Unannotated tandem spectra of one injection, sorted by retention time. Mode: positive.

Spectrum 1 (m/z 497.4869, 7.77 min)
(483.1780,65)  (481.1945,695)  (480.2354,553)  (479.1888,999)  (478.1543,347)  (469.2735,76)  (463.1783,92)  (461.1987,55)  (460.1707,84)  (455.2682,56)  (453.9942,92)  (450.1930,74)  (443.6805,70)  (440.2503,105)  (439.2278,194)  (437.9848,77)  (437.1169,72)  (433.2192,65)  (427.1704,74)  (421.2729,63)  (409.1948,69)  (403.2717,54)  (398.2005,103)  (397.1536,527)  (375.1084,85)  (359.0262,82)  (343.0323,63)  (341.1910,129)  (329.1115,68)  (309.0978,82)  (301.1364,82)  (292.1703,96)  (279.0864,67)  (271.9907,80)  (271.0713,107)  (243.2705,54)

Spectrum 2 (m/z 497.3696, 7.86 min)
(481.1800,245)  (480.2058,441)  (479.2408,999)  (478.8014,32)  (478.2579,125)  (477.1864,33)  (462.2050,62)  (461.2406,57)  (454.1911,36)  (453.2052,62)  (451.1870,58)  (450.2255,42)  (437.2747,55)  (435.1808,43)  (425.2354,43)  (413.2271,38)  (397.1284,58)  (396.2361,37)  (387.2074,77)  (365.0557,43)  (355.0689,83)  (351.1776,34)  (301.0869,225)  (285.1221,37)  (255.0585,53)  (249.1814,35)  (243.0895,40)

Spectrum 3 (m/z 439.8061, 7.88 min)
(423.2166,428)  (422.2793,278)  (421.2252,999)  (420.1674,67)  (405.2592,300)  (404.2325,73)  (403.2294,167)  (395.2752,93)  (393.2265,56)  (387.2094,65)  (377.2725,52)  (371.1565,129)  (370.0959,198)  (369.1599,43)  (357.1251,50)  (351.2313,48)  (337.1619,43)  (315.1130,179)  (307.0980,105)  (306.1088,52)  (297.1229,97)  (289.2231,63)  (287.0686,102)  (259.1987,51)  (243.2110,51)  (233.1567,43)  (225.1675,60)  (216.1415,178)  (215.1591,735)  (207.1412,154)  (201.1549,50)  (197.1108,47)  (179.1762,54)  (173.1440,66)  (166.1739,107)  (165.1510,704)

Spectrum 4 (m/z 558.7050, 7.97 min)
(540.1046,127)  (522.1579,35)  (516.1293,52)  (515.0529,109)  (514.1427,70)  (512.2250,34)  (501.1124,38)  (500.1452,48)  (499.1129,41)  (496.1118,67)  (489.1130,312)  (488.0963,999)  (487.0656,65)  (471.2289,33)  (470.0815,73)  (417.9950,38)  (326.3025,32)  (309.0624,42)  (308.0680,554)  (307.0423,770)  (306.0569,290)  (305.0962,39)

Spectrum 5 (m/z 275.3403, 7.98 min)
(258.1766,123)  (257.0034,93)  (256.0959,999)  (255.2407,332)  (247.0528,636)  (243.0220,185)  (239.1615,235)  (234.1842,332)  (232.0843,581)  (231.2403,866)  (229.9582,141)  (218.1150,196)  (217.1873,302)  (205.0846,504)  (200.1469,216)  (191.0844,215)  (174.0524,121)  (173.0836,186)  (157.0207,54)  (149.9599,319)  (149.0529,209)  (145.0297,238)  (128.9825,92)  (118.9897,43)

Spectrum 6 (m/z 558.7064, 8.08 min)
(542.1202,197)  (541.2614,42)  (541.1176,198)  (540.1245,305)  (539.2191,273)  (527.1144,48)  (526.2252,147)  (525.1256,353)  (524.2350,55)  (523.1877,40)  (517.0423,42)  (516.0690,80)  (515.1019,97)  (514.1932,118)  (513.1677,107)  (512.1476,149)  (511.1923,88)  (499.1900,96)  (498.1228,56)  (497.1952,75)  (496.2207,94)  (490.1230,51)  (489.0706,284)  (488.0744,999)  (471.0413,72)  (470.0788,94)  (444.1447,53)  (440.2758,43)  (414.2133,54)  (385.1094,47)  (309.0808,45)  (308.0898,299)  (307.0656,510)  (306.1134,122)  (305.1478,50)  (281.1312,140)

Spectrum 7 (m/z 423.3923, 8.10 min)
(407.3200,163)  (406.2100,206)  (405.2483,999)  (404.2507,113)  (396.1806,63)  (395.2420,77)  (389.2552,50)  (387.2719,208)  (379.2413,60)  (378.3278,86)  (377.2740,119)  (367.2756,48)  (365.1748,55)  (362.2175,54)  (353.1962,167)  (351.1183,51)  (335.1527,125)  (327.1578,74)  (325.2245,53)  (323.1917,84)  (321.2029,56)  (319.1851,57)  (317.1260,53)  (309.1848,48)  (307.1763,52)  (295.2195,71)  (291.1246,86)  (289.1487,61)  (283.1460,59)  (281.1527,55)  (265.1517,84)  (263.1520,53)  (243.0546,52)  (227.0880,58)  (223.1272,54)  (165.1427,100)

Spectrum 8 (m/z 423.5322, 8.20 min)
(407.2667,432)  (406.2171,266)  (405.2483,999)  (404.2099,152)  (396.2685,51)  (395.2735,94)  (389.2782,82)  (388.2773,98)  (387.2250,206)  (381.1249,53)  (379.3159,68)  (377.2087,160)  (363.2332,56)  (347.2905,53)  (337.2089,79)  (335.1287,138)  (327.2362,57)  (325.0380,67)  (323.1451,53)  (319.1433,88)  (311.1613,90)  (309.1391,88)  (308.1088,63)  (307.1441,120)  (299.1224,82)  (295.1387,68)  (291.1662,75)  (281.0868,79)  (269.0480,63)  (265.0541,51)  (263.0945,54)  (255.1323,55)  (249.0796,51)  (237.1296,92)  (221.1154,65)  (215.0841,67)

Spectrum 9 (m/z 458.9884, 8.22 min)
(442.2635,205)  (441.2523,846)  (440.2496,421)  (439.2353,999)  (438.2280,41)  (429.2709,62)  (427.2552,59)  (426.3056,123)  (424.2302,135)  (423.2361,428)  (422.2374,107)  (421.2426,344)  (413.2847,97)  (411.2602,84)  (405.2781,76)  (404.2206,45)  (403.2534,122)  (396.2895,41)  (395.2425,70)  (394.2137,42)  (393.2536,39)  (387.1486,44)  (379.3540,47)  (357.2405,54)  (355.2473,46)  (317.2039,37)  (315.1689,177)  (301.1133,56)  (297.1951,58)  (281.1685,43)  (249.1322,40)  (243.0930,63)  (227.2712,37)  (225.1933,74)  (215.1552,46)  (207.1071,36)

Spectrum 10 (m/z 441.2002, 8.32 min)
(425.2717,103)  (424.2359,349)  (423.2538,999)  (422.2388,179)  (421.2429,636)  (406.2053,88)  (405.2481,482)  (404.1971,81)  (403.2108,165)  (396.2073,87)  (395.2509,115)  (394.2360,57)  (393.1579,56)  (387.2621,136)  (381.2290,41)  (380.3210,41)  (378.2663,50)  (369.1611,97)  (363.2491,53)  (355.1808,44)  (353.1730,91)  (351.1532,45)  (341.2955,49)  (335.1352,52)  (327.1531,46)  (317.1767,61)  (305.1125,49)  (299.1699,62)  (291.1191,42)  (287.1943,46)  (283.1671,52)  (271.1253,45)  (265.1238,40)  (259.1783,40)  (215.1520,57)  (165.1191,40)

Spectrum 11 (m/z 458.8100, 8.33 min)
(442.2430,218)  (441.2397,875)  (440.2464,340)  (439.2502,999)  (424.2840,130)  (423.2613,412)  (422.2571,181)  (421.2743,523)  (413.2492,61)  (405.2284,130)  (404.1716,47)  (403.2585,148)  (395.2511,86)  (393.2462,49)  (381.2142,73)  (377.2086,48)  (369.2112,42)  (357.2512,50)  (353.2768,78)  (341.1855,79)  (333.1169,61)  (325.1886,68)  (315.1440,70)  (301.1257,61)  (299.2009,52)  (295.1765,41)  (289.1077,41)  (279.1069,48)  (255.1578,44)  (239.1969,49)  (231.1405,51)  (225.1096,162)  (215.1335,198)  (213.1303,52)  (191.1131,41)  (165.1684,121)

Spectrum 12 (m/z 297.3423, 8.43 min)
(280.2015,460)  (279.2318,999)  (278.2502,195)  (277.9683,106)  (261.1144,140)  (245.2574,187)  (237.1994,196)  (223.1402,352)  (209.1312,100)  (201.1250,186)  (191.0906,209)  (184.9986,179)  (184.0654,743)  (181.0762,300)  (174.9092,191)  (174.1634,192)  (169.1136,155)  (167.0725,264)  (163.0596,207)  (161.0895,145)  (153.1560,119)  (151.0827,137)  (150.1556,101)  (149.1196,697)  (147.1110,114)  (141.0798,470)  (137.0415,130)  (135.1254,254)  (133.1307,149)  (125.0902,522)  (119.1304,170)  (113.0693,97)  (111.1075,345)  (109.1435,96)  (107.0914,176)  (105.0158,182)

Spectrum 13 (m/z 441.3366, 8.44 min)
(425.3381,32)  (424.2421,264)  (423.2548,999)  (422.3061,148)  (421.2359,131)  (414.2800,31)  (407.2724,35)  (406.2061,87)  (405.2350,398)  (404.2001,67)  (403.1869,36)  (395.2911,93)  (387.2649,51)  (378.3037,39)  (377.2172,34)  (371.1631,31)  (361.2158,38)  (357.2853,34)  (355.2059,41)  (353.1180,80)  (335.2087,87)  (325.2029,50)  (321.2479,36)  (317.1519,53)  (308.1069,38)  (287.1063,121)  (283.1120,62)  (269.0939,127)  (259.1684,40)  (251.1870,30)  (237.0992,32)  (235.1826,38)  (207.1221,153)  (189.0667,44)  (179.1756,35)  (165.1534,104)

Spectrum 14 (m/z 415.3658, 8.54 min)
(398.0519,46)  (397.1783,228)  (356.3037,32)  (296.0826,43)  (295.0260,453)  (279.1064,62)  (277.0306,82)  (251.0836,39)  (247.0268,154)  (234.1051,45)  (233.2117,60)  (217.1737,45)  (133.0812,133)  (127.1114,94)  (120.1333,90)  (119.0903,999)

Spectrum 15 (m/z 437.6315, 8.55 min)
(421.1995,999)  (419.2269,726)  (407.1235,92)  (403.2394,193)  (401.2093,147)  (395.1461,80)  (363.2111,112)  (351.1251,116)  (342.2975,83)  (325.2502,103)  (323.1614,133)  (319.1124,105)  (307.0848,80)  (304.1167,171)  (303.0642,845)  (301.0699,88)  (299.0793,171)  (296.2330,97)  (289.1198,157)  (287.1154,112)  (283.1418,88)  (279.1102,105)  (271.1157,145)  (263.0647,122)  (251.0960,103)  (244.1779,83)  (243.0452,105)  (221.1371,95)  (213.1494,88)  (199.1069,125)  (165.1936,87)  (162.1514,135)  (161.0619,415)  (149.0204,88)  (147.0693,81)  (131.1649,77)

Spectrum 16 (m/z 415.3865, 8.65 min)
(397.1845,260)  (395.2383,78)  (343.0165,36)  (296.0756,34)  (295.0842,402)  (279.0369,94)  (277.9230,30)  (276.9994,146)  (259.0505,91)  (251.0727,32)  (246.9517,39)  (233.2323,33)  (151.0615,55)  (133.0662,168)  (127.0258,76)  (120.0992,121)  (119.0922,999)  (117.1063,59)  (115.0556,36)

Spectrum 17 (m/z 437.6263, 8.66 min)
(421.2630,999)  (420.2039,461)  (419.2017,895)  (418.2502,182)  (407.0977,203)  (403.2113,385)  (393.2336,121)  (392.2009,164)  (391.2460,265)  (390.1995,98)  (379.1111,134)  (378.2645,144)  (377.2165,185)  (369.2205,110)  (367.2312,138)  (351.2498,174)  (349.2379,92)  (347.2346,112)  (339.1981,120)  (337.1726,163)  (335.1583,115)  (321.0751,150)  (317.1554,114)  (305.1640,131)  (304.1096,99)  (303.0487,937)  (301.0759,92)  (281.1472,97)  (278.9465,112)  (269.1159,87)  (255.1471,100)  (237.1458,91)  (213.0725,146)  (165.1318,118)  (161.1478,290)  (159.1178,186)

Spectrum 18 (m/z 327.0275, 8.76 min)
(310.3002,999)  (309.1047,72)  (308.1433,34)  (307.1878,158)  (257.0220,40)  (236.9905,31)  (225.2000,51)  (213.1197,54)  (186.1451,587)  (184.1853,136)  (172.1892,370)  (144.0529,46)  (122.9906,36)

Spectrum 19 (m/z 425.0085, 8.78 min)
(408.2596,280)  (407.2472,999)  (406.2455,333)  (405.2290,885)  (397.2720,58)  (395.2409,90)  (390.2433,87)  (389.2317,284)  (388.2474,58)  (387.2500,179)  (381.1835,91)  (380.2834,57)  (379.2096,150)  (377.1907,71)  (363.2256,79)  (355.1398,90)  (354.2293,76)  (353.1946,70)  (337.1705,111)  (335.1181,90)  (325.1672,61)  (323.1705,119)  (321.2206,69)  (317.1118,65)  (309.1567,79)  (305.2092,82)  (301.1313,62)  (299.1393,102)  (297.1612,89)  (295.2059,74)  (283.1439,81)  (241.0814,72)  (227.1598,64)  (215.0846,66)  (213.1336,76)  (163.1145,76)

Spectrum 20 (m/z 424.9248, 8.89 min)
(410.2580,71)  (409.2391,174)  (408.2185,169)  (407.2407,999)  (406.2952,342)  (405.2477,649)  (397.2466,52)  (395.2927,110)  (391.1965,58)  (390.2603,53)  (389.2356,325)  (388.2256,82)  (387.2383,132)  (381.2121,216)  (379.2968,239)  (377.3016,82)  (355.1859,87)  (353.1993,89)  (341.1906,73)  (337.2086,130)  (335.1907,52)  (325.1807,74)  (323.1806,104)  (322.1536,67)  (321.2238,132)  (309.1920,68)  (307.1469,166)  (301.1986,92)  (299.1946,58)  (285.1325,52)  (283.1774,178)  (281.1631,57)  (267.1760,64)  (229.1730,56)  (191.1200,75)  (165.1652,97)

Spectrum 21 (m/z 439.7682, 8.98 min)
(423.2241,155)  (421.3015,58)  (405.2624,49)  (395.1684,41)  (387.2146,38)  (323.0908,31)  (301.1664,49)  (279.2022,142)  (243.1721,31)  (162.1216,111)  (161.1073,999)

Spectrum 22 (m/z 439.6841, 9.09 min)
(423.2733,999)  (422.1853,190)  (421.2310,770)  (420.0858,133)  (406.2249,95)  (405.1888,524)  (404.2719,87)  (403.2133,290)  (395.2245,204)  (393.2689,84)  (387.2407,80)  (381.2080,124)  (377.2376,106)  (369.1964,136)  (353.1838,168)  (339.2237,77)  (335.1863,111)  (325.2034,112)  (319.1484,73)  (317.1030,81)  (307.1488,99)  (305.1675,131)  (301.1838,78)  (300.1654,73)  (299.1631,127)  (293.1107,93)  (283.1194,143)  (281.1412,89)  (279.1933,135)  (273.1551,75)  (265.1905,75)  (255.1774,74)  (231.1373,123)  (223.1807,74)  (213.2323,73)  (161.1497,845)

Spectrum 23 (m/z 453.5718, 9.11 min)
(437.1966,78)  (436.2538,36)  (435.2691,50)  (279.1808,108)  (176.0767,113)  (175.1191,999)

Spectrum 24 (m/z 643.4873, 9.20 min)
(627.1912,88)  (626.1990,357)  (625.2251,999)  (600.2145,84)  (599.2812,278)  (538.2257,37)  (494.2400,43)  (425.2090,32)  (306.0417,97)  (288.0765,143)  (226.2534,41)

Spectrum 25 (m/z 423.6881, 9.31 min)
(407.2379,443)  (406.2480,287)  (405.2254,999)  (404.2927,81)  (395.3098,143)  (389.2310,378)  (388.2257,61)  (387.3205,209)  (386.2350,56)  (379.2668,154)  (378.2883,71)  (377.2053,136)  (363.2674,78)  (362.2949,54)  (361.2340,130)  (359.2431,58)  (355.1769,58)  (354.1738,66)  (353.1736,129)  (337.1534,77)  (335.2015,164)  (321.1924,57)  (319.1513,79)  (317.1803,67)  (303.1689,71)  (300.0940,74)  (299.1146,153)  (293.1770,65)  (291.1931,72)  (282.1150,62)  (281.1280,112)  (235.1689,72)  (227.0724,62)  (199.1298,71)  (171.0762,52)  (165.1506,614)

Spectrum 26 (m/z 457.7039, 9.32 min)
(441.2273,655)  (440.2587,251)  (439.2093,999)  (438.2842,111)  (424.1862,204)  (423.2095,662)  (422.2598,107)  (421.1837,213)  (420.1739,66)  (406.2296,123)  (405.2749,426)  (399.2693,145)  (395.2457,80)  (388.2115,251)  (387.2506,655)  (371.1585,87)  (360.2559,115)  (359.2066,111)  (339.0756,80)  (335.1577,157)  (331.1697,71)  (323.1910,68)  (321.1713,70)  (317.1702,153)  (300.1198,260)  (299.1179,852)  (285.1767,129)  (282.1744,89)  (281.1118,347)  (275.0944,77)  (263.1168,68)  (253.1300,130)  (247.1189,112)  (235.1887,86)  (209.0776,91)  (195.0958,67)

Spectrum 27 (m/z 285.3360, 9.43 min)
(268.1548,112)  (267.1566,357)  (258.1900,35)  (257.1671,151)  (243.1541,77)  (241.1164,47)  (239.1316,35)  (230.1564,55)  (229.1174,347)  (228.1801,113)  (227.1768,999)  (215.1543,109)  (211.1145,39)  (203.0770,80)  (201.0617,94)  (199.1202,34)  (190.1252,33)  (189.1161,105)  (187.1051,137)  (177.1893,64)  (175.1389,234)  (173.0968,106)  (171.1224,32)  (163.1244,43)  (161.0845,173)  (159.0840,45)  (149.1317,94)  (147.0597,72)  (135.0506,217)  (123.1595,36)  (121.1028,156)

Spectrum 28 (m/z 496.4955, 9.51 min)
(480.2423,90)  (479.2644,356)  (478.2952,999)  (477.3024,74)  (435.1928,49)  (407.1789,65)  (397.2870,50)  (340.1514,96)  (339.1553,364)  (236.1059,67)

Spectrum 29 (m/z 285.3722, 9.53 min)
(268.2256,111)  (267.1745,376)  (266.2580,73)  (263.8031,47)  (257.2365,142)  (249.0886,66)  (243.1514,75)  (241.2026,70)  (231.2126,60)  (229.0897,325)  (228.1689,92)  (227.1278,999)  (225.1204,69)  (216.0673,65)  (215.1582,186)  (213.0653,89)  (212.1754,63)  (211.1563,75)  (210.0531,48)  (201.0700,185)  (200.1599,52)  (189.1541,182)  (187.1197,196)  (185.1015,133)  (183.1854,81)  (175.1514,428)  (174.0680,51)  (173.1124,213)  (163.0786,104)  (161.0887,375)  (159.1248,50)  (157.0554,67)  (149.0904,49)  (147.1408,96)  (135.0417,65)  (121.1012,183)

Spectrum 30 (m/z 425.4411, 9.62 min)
(408.2466,230)  (407.2359,651)  (391.2422,31)  (390.2598,353)  (389.2751,999)  (379.3015,113)  (362.3027,44)  (361.2577,133)  (337.2693,88)  (323.2202,37)  (309.1735,41)  (291.2145,43)  (283.1804,40)

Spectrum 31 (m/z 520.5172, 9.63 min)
(504.3557,59)  (503.2564,397)  (502.2795,999)  (185.0861,33)  (184.0622,318)

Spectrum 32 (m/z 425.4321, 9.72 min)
(409.2678,40)  (408.2698,189)  (407.2380,729)  (406.2420,39)  (391.2542,64)  (390.2638,318)  (389.2364,999)  (380.3014,50)  (379.3061,125)  (361.3197,142)  (337.1664,97)  (309.1469,36)  (291.1186,46)

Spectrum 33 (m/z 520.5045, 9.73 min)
(512.7362,37)  (504.2173,127)  (503.2315,380)  (502.2648,999)  (501.2335,78)  (497.2259,42)  (487.2103,36)  (485.3084,49)  (484.2736,30)  (478.2358,31)  (477.1892,54)  (476.2751,57)  (475.9632,38)  (475.3618,44)  (468.2093,33)  (461.2216,109)  (456.1259,43)  (445.2228,32)  (441.2483,49)  (440.9676,47)  (431.2045,34)  (423.2193,43)  (407.0676,40)  (380.3667,31)  (375.2237,34)  (374.2400,38)  (372.2606,30)  (351.0493,44)  (307.0931,43)  (275.1326,33)  (243.0738,30)  (185.0427,34)  (184.0506,427)

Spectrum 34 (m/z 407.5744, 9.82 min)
(390.2428,248)  (389.2583,999)  (387.2536,66)  (380.2942,53)  (379.2856,318)  (377.2554,53)  (372.3198,56)  (371.2308,218)  (363.2188,65)  (362.1919,39)  (361.2692,88)  (337.1960,247)  (336.1777,50)  (335.1303,44)  (323.1452,46)  (320.2508,49)  (319.1620,160)  (309.2118,110)  (302.1766,55)  (301.1948,220)  (295.1397,39)  (291.1979,68)  (281.1780,43)  (280.1855,57)  (279.2162,258)  (277.1949,42)  (267.1921,107)  (243.1102,59)  (237.1914,40)  (231.1376,76)  (229.1963,77)  (225.1568,47)  (209.1462,80)  (199.1982,46)  (197.1561,43)  (177.1641,77)

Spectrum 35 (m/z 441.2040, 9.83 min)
(425.2389,49)  (424.2638,422)  (423.2447,999)  (422.2700,165)  (421.2567,289)  (413.3445,52)  (406.2227,148)  (405.2756,373)  (403.1904,93)  (395.2811,87)  (393.3168,52)  (383.1740,87)  (369.1659,50)  (365.1784,52)  (355.1635,280)  (351.1474,65)  (339.1604,62)  (337.1697,74)  (328.3578,52)  (327.2231,59)  (319.1873,99)  (317.1595,61)  (301.1120,61)  (299.1074,58)  (283.1753,88)  (277.2863,91)  (271.1163,64)  (255.1619,58)  (253.1620,61)  (247.0703,62)  (215.1221,49)  (207.1259,116)  (197.1252,54)  (189.1105,51)  (165.1256,138)  (161.1444,50)

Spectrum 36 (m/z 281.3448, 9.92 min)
(264.0846,149)  (263.1893,232)  (261.0252,90)  (256.9593,82)  (252.0846,62)  (245.2468,94)  (227.1158,43)  (219.1785,45)  (211.0216,120)  (209.1459,57)  (199.1830,45)  (195.0530,83)  (191.1157,201)  (183.0835,75)  (180.0441,155)  (179.0540,88)  (176.0843,78)  (173.0530,43)  (171.0219,76)  (169.1009,274)  (168.0620,999)  (167.1019,180)  (161.0522,50)  (155.0690,68)  (153.1237,118)  (151.1153,58)  (149.1017,41)  (139.0781,112)  (136.9590,46)  (135.1700,60)  (131.1469,148)  (125.8983,173)  (124.9887,53)  (122.9990,96)  (121.0220,65)  (107.1470,93)

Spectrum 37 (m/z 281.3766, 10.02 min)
(263.2236,999)  (262.2435,511)  (261.1676,160)  (253.0716,219)  (252.0674,150)  (247.1747,187)  (245.1659,578)  (243.1518,113)  (234.2506,175)  (233.2576,170)  (223.0935,193)  (209.1062,126)  (195.1406,303)  (191.1711,127)  (182.0540,110)  (181.1631,203)  (180.0387,611)  (179.0809,129)  (177.1069,168)  (175.0621,100)  (173.1902,103)  (169.0737,216)  (168.0266,647)  (167.0366,262)  (165.1703,129)  (164.1880,112)  (153.0853,286)  (148.0316,231)  (142.0383,117)  (139.0981,246)  (137.1618,403)  (125.1083,396)  (123.1030,199)  (121.1214,262)  (109.0522,159)  (107.0507,121)

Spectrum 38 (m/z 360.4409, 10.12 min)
(343.1522,93)  (342.1338,999)  (341.1813,48)  (333.2046,53)  (332.1792,443)  (205.2018,59)  (203.0547,35)  (198.0203,33)  (189.1260,42)  (187.1266,42)  (186.0742,55)  (177.1612,83)  (175.1610,212)  (170.1315,90)  (147.0741,39)

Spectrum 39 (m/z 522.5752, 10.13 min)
(505.2840,280)  (504.3156,979)  (185.1105,81)  (184.0557,999)

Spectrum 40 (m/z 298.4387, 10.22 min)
(281.0458,76)  (280.1674,87)  (279.8270,85)  (279.1938,213)  (263.2200,81)  (261.2094,49)  (245.2331,64)  (180.1306,69)  (165.0844,41)  (158.1852,999)  (154.1694,49)

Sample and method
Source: Fungi
Mass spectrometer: amaZon X
Preparation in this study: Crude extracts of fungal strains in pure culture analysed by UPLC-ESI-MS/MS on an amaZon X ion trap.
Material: crude extract of pure fungal culture
Setting: root endosphere isolate
Method: UPLC-ESI-MS/MS, amaZon X
Data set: Metabolomics-based chemotaxonomy of root endophytic fungi - UPLC-ESI-MS/MS dataset
